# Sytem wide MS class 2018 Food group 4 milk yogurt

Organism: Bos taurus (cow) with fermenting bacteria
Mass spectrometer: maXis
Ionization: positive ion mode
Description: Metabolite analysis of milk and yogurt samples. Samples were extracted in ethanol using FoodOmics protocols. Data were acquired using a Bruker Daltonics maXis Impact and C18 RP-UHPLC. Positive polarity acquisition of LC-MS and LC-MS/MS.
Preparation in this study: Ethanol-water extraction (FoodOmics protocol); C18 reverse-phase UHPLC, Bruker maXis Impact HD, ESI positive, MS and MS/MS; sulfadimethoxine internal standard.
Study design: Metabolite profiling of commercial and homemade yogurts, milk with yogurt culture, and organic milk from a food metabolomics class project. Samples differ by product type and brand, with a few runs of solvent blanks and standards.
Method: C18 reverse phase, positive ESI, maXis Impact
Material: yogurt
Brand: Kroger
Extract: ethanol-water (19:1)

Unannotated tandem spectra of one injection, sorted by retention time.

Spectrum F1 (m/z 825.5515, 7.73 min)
mz,intensity
203.055,5
825.554,100

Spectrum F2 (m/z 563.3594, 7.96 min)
mz,intensity
89.060,7
133.083,6
282.280,8
310.310,19
563.360,100

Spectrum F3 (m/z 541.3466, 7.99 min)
mz,intensity
365.109,5
541.344,100

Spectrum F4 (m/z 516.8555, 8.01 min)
mz,intensity
89.060,89
333.187,100

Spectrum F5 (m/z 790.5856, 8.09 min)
mz,intensity
89.061,32
133.088,42
177.114,26
184.074,79
605.552,100
606.553,43
773.558,23
790.589,56

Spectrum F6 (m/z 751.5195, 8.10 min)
mz,intensity
751.519,100

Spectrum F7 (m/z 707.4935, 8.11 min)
mz,intensity
184.074,4
707.493,100

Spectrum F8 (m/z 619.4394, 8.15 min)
mz,intensity
393.968,14
413.980,11
415.971,11
455.986,13
475.994,21
477.987,24
540.005,62
541.007,6
558.017,26
619.437,100

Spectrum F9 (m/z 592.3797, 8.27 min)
mz,intensity
166.091,6
177.114,6
184.075,61
185.075,7
592.381,100

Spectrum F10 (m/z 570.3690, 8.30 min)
mz,intensity
133.088,7
570.368,100

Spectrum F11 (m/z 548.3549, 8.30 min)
mz,intensity
166.091,4
177.115,6
546.492,5
548.355,100

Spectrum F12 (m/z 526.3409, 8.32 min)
mz,intensity
89.061,4
133.085,8
177.110,6
526.340,100
